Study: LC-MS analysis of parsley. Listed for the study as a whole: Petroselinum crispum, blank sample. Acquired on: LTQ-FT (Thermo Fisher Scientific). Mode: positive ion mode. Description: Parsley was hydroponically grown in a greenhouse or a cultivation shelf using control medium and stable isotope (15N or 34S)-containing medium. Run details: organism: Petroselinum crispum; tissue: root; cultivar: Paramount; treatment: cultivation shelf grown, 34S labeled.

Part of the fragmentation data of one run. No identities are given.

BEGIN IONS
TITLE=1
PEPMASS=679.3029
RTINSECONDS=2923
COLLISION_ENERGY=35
315.226 2
401.271 3
464.238 17
490.217 8
508.085 8
522.215 45
585.596 3
603.440 7
611.362 5
619.386 6
629.301 15
643.297 13
647.327 100
661.153 4
END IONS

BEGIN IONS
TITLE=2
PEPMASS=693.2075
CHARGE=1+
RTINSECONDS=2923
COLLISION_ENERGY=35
271.152 100
272.216 3
433.114 91
434.183 3
531.220 12
674.980 3
END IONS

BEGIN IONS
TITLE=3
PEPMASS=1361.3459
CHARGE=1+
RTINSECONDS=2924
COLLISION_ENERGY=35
411.397 100
681.072 63
836.425 51
883.580 41
1000.612 85
1343.454 76
1344.955 56
END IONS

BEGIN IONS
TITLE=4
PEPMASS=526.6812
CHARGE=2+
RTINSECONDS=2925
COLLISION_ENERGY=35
181.026 3
310.130 7
388.876 4
397.083 4
410.122 7
415.354 3
434.816 2
443.646 3
444.335 2
452.860 71
461.818 100
488.855 17
517.398 10
595.258 3
742.317 8
743.356 2
752.149 3
END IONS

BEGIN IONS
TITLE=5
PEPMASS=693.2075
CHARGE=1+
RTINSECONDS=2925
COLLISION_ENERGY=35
271.066 100
433.111 88
531.285 14
END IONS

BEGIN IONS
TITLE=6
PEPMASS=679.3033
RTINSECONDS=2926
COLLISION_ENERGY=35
401.248 5
464.289 13
490.240 7
508.227 9
522.206 31
587.388 2
603.363 3
611.285 5
629.301 15
643.304 9
647.325 100
661.286 7
END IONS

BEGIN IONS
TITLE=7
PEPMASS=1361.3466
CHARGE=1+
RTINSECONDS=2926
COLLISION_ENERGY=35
397.308 12
549.317 65
681.068 100
1027.299 19
1063.826 27
1262.178 56
END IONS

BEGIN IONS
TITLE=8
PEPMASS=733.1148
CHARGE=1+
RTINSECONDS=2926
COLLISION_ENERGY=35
273.222 28
359.324 15
451.281 18
508.268 10
543.399 10
556.300 12
575.137 16
576.390 15
577.014 14
582.869 11
585.322 29
603.461 16
630.355 11
697.302 10
700.318 33
701.256 92
714.328 100
715.439 56
END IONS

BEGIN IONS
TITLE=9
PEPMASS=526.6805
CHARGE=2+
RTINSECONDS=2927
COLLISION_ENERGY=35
181.054 3
310.181 7
388.383 4
397.289 4
401.436 2
410.310 7
415.368 2
424.380 4
443.778 4
452.865 62
461.815 100
488.860 21
517.257 7
517.961 4
595.306 3
742.182 8
743.201 2
752.155 3
END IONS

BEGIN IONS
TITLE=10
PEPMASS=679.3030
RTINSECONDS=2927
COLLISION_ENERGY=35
401.145 3
464.269 13
490.369 8
508.131 9
522.206 30
587.272 2
603.324 3
611.303 3
619.367 4
629.362 11
643.355 8
647.265 100
661.393 5
END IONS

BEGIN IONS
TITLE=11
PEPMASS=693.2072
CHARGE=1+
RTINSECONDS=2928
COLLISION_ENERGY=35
271.059 100
433.097 78
531.259 11
END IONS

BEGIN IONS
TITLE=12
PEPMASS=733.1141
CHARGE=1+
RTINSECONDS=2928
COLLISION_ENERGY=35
268.074 10
343.075 16
390.926 12
461.212 12
462.354 14
498.410 14
503.215 11
508.403 11
544.894 11
568.054 13
575.061 23
576.335 33
609.440 17
620.522 11
700.155 22
701.154 61
714.330 100
715.311 48
END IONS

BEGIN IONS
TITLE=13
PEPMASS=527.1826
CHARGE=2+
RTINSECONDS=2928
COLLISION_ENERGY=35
181.018 2
310.092 7
397.467 4
410.424 7
415.553 2
424.511 3
444.059 4
453.019 54
453.812 4
462.003 100
489.024 19
517.522 9
742.180 5
743.285 4
END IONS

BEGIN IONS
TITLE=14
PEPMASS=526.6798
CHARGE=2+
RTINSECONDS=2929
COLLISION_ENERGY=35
181.044 3
310.097 7
388.478 3
397.302 4
410.211 6
415.268 2
424.392 4
443.924 6
452.880 59
461.863 100
488.853 20
517.399 9
595.249 2
742.241 8
743.276 2
752.209 2
775.211 2
END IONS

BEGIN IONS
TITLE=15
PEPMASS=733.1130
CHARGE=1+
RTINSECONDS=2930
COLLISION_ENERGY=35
209.176 11
375.937 20
508.147 12
545.231 12
573.863 10
575.043 17
576.299 27
589.547 25
615.410 13
641.074 16
651.150 43
673.241 25
696.600 21
700.162 36
701.253 100
702.089 14
714.401 93
715.274 31
END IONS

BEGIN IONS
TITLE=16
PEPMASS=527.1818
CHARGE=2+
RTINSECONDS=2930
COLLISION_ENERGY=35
181.046 3
310.103 8
388.483 2
397.452 4
410.476 8
424.269 2
424.870 2
444.043 5
453.069 63
461.950 100
462.804 5
488.985 19
517.522 9
595.219 2
742.233 6
743.245 5
END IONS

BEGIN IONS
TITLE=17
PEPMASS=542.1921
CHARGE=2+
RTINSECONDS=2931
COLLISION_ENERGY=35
310.093 15
450.756 14
459.768 26
467.689 17
468.703 100
476.906 30
477.718 73
504.767 22
515.345 9
516.439 11
517.329 17
523.357 19
524.250 59
525.323 9
526.217 29
532.476 42
533.277 81
774.352 14
END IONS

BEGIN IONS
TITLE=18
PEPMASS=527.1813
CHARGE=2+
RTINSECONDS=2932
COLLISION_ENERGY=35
181.053 2
310.136 7
397.473 4
410.445 7
424.599 3
443.771 3
444.495 3
452.805 34
453.409 27
461.990 100
489.000 20
517.282 4
517.886 6
595.268 2
742.198 6
743.249 5
END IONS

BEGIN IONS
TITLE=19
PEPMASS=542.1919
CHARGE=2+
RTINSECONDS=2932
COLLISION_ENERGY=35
310.108 18
450.854 12
452.708 15
459.571 32
461.659 13
467.754 26
468.699 100
476.849 26
477.722 69
495.632 9
504.660 22
517.163 36
523.566 18
524.271 48
526.257 29
532.370 45
533.226 93
774.302 14
END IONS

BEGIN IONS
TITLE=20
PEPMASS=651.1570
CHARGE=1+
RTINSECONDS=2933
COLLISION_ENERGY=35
271.097 100
272.058 79
273.174 65
433.128 2
434.175 4
435.195 10
476.243 4
477.266 8
502.131 2
503.203 2
519.298 26
520.319 50
521.285 97
566.707 4
567.342 8
609.362 3
635.344 5
END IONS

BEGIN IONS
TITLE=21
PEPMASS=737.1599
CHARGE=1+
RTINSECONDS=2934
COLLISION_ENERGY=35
271.093 100
433.138 4
475.277 3
489.108 6
519.167 63
651.199 15
693.121 2
719.162 4
END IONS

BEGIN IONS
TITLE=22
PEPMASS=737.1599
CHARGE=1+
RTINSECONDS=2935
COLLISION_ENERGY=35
271.129 100
272.134 5
433.113 4
475.192 2
489.162 6
519.170 68
520.159 4
651.163 15
693.177 3
719.118 3
END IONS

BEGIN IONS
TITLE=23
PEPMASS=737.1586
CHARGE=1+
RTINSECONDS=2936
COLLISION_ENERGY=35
271.109 100
433.170 4
475.302 3
489.245 5
519.153 63
651.221 15
693.228 3
719.099 3
END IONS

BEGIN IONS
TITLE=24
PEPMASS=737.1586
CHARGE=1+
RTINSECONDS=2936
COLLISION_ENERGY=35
271.078 100
272.131 7
433.209 5
475.108 3
489.198 6
519.175 71
520.150 6
651.149 16
693.152 3
719.166 4
END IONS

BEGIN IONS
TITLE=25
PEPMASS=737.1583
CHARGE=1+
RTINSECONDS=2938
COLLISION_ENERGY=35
271.087 100
272.189 6
433.134 4
475.191 3
489.172 6
519.181 67
520.264 5
651.150 16
693.182 3
719.207 4
END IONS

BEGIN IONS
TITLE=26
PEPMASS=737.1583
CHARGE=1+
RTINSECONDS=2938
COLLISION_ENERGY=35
271.137 100
272.105 78
273.096 12
433.279 3
434.137 3
476.158 3
489.162 3
490.206 7
491.204 3
519.317 42
520.179 70
521.198 21
651.336 4
652.151 19
653.151 9
694.114 4
720.149 5
721.218 3
END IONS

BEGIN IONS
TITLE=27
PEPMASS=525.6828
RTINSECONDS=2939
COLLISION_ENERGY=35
181.034 5
310.083 9
368.661 3
397.337 5
410.205 7
424.186 2
443.784 9
451.749 3
452.721 70
453.350 3
461.674 100
488.783 23
517.206 6
END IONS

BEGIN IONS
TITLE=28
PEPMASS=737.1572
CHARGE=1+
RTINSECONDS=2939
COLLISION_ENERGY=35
271.078 100
272.119 85
273.187 6
433.195 3
434.139 4
476.165 4
489.133 2
490.246 8
502.302 2
519.281 40
520.216 83
521.164 10
651.370 5
652.168 24
653.266 5
694.174 4
720.166 7
END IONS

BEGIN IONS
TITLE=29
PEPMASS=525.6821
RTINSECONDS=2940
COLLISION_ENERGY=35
163.991 2
180.972 4
310.207 11
388.269 3
397.243 3
401.258 4
410.370 6
415.196 3
424.311 3
434.815 2
443.651 8
444.320 3
452.677 70
453.390 3
460.930 8
461.698 100
488.689 29
517.209 12
END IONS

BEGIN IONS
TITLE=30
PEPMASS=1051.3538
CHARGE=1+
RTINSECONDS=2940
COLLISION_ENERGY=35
595.209 34
613.441 3
724.346 3
742.188 4
774.690 20
775.299 46
792.685 5
793.398 12
829.351 4
847.349 4
886.319 4
903.479 18
904.343 100
921.428 14
922.262 70
976.393 4
1032.547 8
1033.447 34
END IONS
